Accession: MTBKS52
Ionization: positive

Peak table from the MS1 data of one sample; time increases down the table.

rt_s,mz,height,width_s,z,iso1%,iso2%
602,135.121,1.1e1,4,-,-,-
603,110.516,7.0e0,4,-,-,-
603,101.507,5.1e0,4,-,-,-
604,128.952,4.6e1,12,-,-,-
604,415.215,3.5e1,2,-,-,-
604,130.009,6.1e0,5,-,-,-
604,101.068,6.1e0,5,-,-,-
605,110.526,4.1e0,5,-,-,-
605,153.986,9.1e0,3,-,-,-
606,143.959,1.7e1,4,-,-,-
606,114.978,7.6e0,5,-,-,-
606,184.005,4.9e0,5,-,-,-
606,381.261,1.4e1,3,-,-,-
607,184.992,2.1e1,6,-,-,-
607,171.993,1.5e1,3,-,-,-
607,135.118,1.8e1,4,-,-,-
607,101.012,4.1e0,4,-,-,-
608,241.886,2.0e1,3,-,-,-
608,277.223,1.2e1,4,-,-,-
608,110.019,3.5e1,25,-,-,-
608,111.117,5.1e0,9,-,-,-
609,112.524,1.3e1,5,-,-,-
609,184.985,2.5e1,9,-,-,-
610,699.369,2.2e1,8,-,-,-
610,367.143,3.2e1,10,-,-,-
610,366.150,2.3e1,4,-,-,-
610,114.972,9.1e0,3,-,-,-
611,346.300,4.4e1,10,-,-,-
611,337.240,3.7e1,13,-,-,-
611,730.301,3.1e1,6,-,-,-
611,694.415,2.9e1,5,-,-,-
611,360.317,2.2e1,13,-,-,-
611,182.987,1.3e1,4,-,-,-
611,361.311,8.1e0,5,-,-,-
611,706.332,4.1e0,5,-,-,-
611,497.317,3.4e1,6,-,-,-
612,659.365,2.9e1,6,-,-,-
612,415.218,2.9e1,9,-,-,-
612,139.989,2.9e1,13,-,-,-
612,113.015,1.4e1,5,-,-,-
612,115.969,2.6e1,8,-,-,-
612,376.317,1.4e1,3,-,-,-
612,261.229,1.2e1,7,-,-,-
613,390.329,4.3e1,6,-,-,-
613,241.889,2.8e1,5,-,-,-
613,159.963,1.6e1,4,-,-,-
613,143.956,1.5e1,4,-,-,-
613,158.000,1.1e1,4,-,-,-
613,366.144,1.5e1,3,-,-,-
613,149.134,9.1e0,5,-,-,-
613,223.995,5.1e0,5,-,-,-
614,368.157,1.5e1,3,-,-,-
615,446.265,8.1e0,4,-,-,-
615,185.987,6.1e0,4,-,-,-
615,169.990,1.1e1,4,-,-,-
615,253.218,8.1e0,4,-,-,-
616,117.957,1.0e1,3,-,-,-
616,114.971,8.1e0,6,-,-,-
616,515.307,6.1e0,3,-,-,-
616,143.963,2.2e1,5,-,-,-
616,112.517,1.0e1,5,-,-,-
616,140.998,1.0e1,4,-,-,-
617,381.266,4.5e1,6,-,-,-
617,1032.552,1.5e1,11,-,-,-
617,110.021,2.8e1,7,-,-,-
617,699.365,2.3e1,3,-,-,-
617,295.227,1.1e1,5,-,-,-
617,277.226,1.0e1,5,-,-,-
617,102.127,4.5e0,6,-,-,-
618,158.007,1.1e1,3,-,-,-
618,107.090,6.1e0,3,-,-,-
618,113.018,1.1e1,6,-,-,-
618,171.990,7.1e0,5,-,-,-
619,191.183,1.8e1,4,-,-,-
619,151.095,8.1e0,6,-,-,-
619,101.015,5.4e0,3,-,-,-
619,111.114,5.1e0,5,-,-,-
619,128.955,4.1e1,13,-,-,-
619,154.994,1.9e1,6,-,-,-
619,100.011,9.1e0,13,-,-,-
620,241.886,2.0e1,4,-,-,-
621,117.942,6.1e0,4,-,-,-
621,390.323,3.9e1,4,-,-,-
621,498.322,9.1e0,4,-,-,-
622,113.017,1.1e1,7,-,-,-
622,182.983,2.0e1,8,-,-,-
623,492.269,1.6e1,5,-,-,-
624,515.321,9.8e0,4,-,-,-
624,199.986,6.1e0,7,-,-,-
624,615.279,5.1e0,4,-,-,-
625,337.246,2.1e1,4,-,-,-
626,391.321,8.1e0,3,-,-,-
626,143.964,1.8e1,10,-,-,-
626,112.517,1.2e1,10,-,-,-
626,358.164,7.1e0,7,-,-,-
626,101.071,6.9e0,4,-,-,-
627,261.225,2.8e1,6,-,-,-
627,282.920,5.1e0,5,-,-,-
627,367.151,4.1e1,11,-,-,-
627,497.320,3.0e1,5,-,-,-
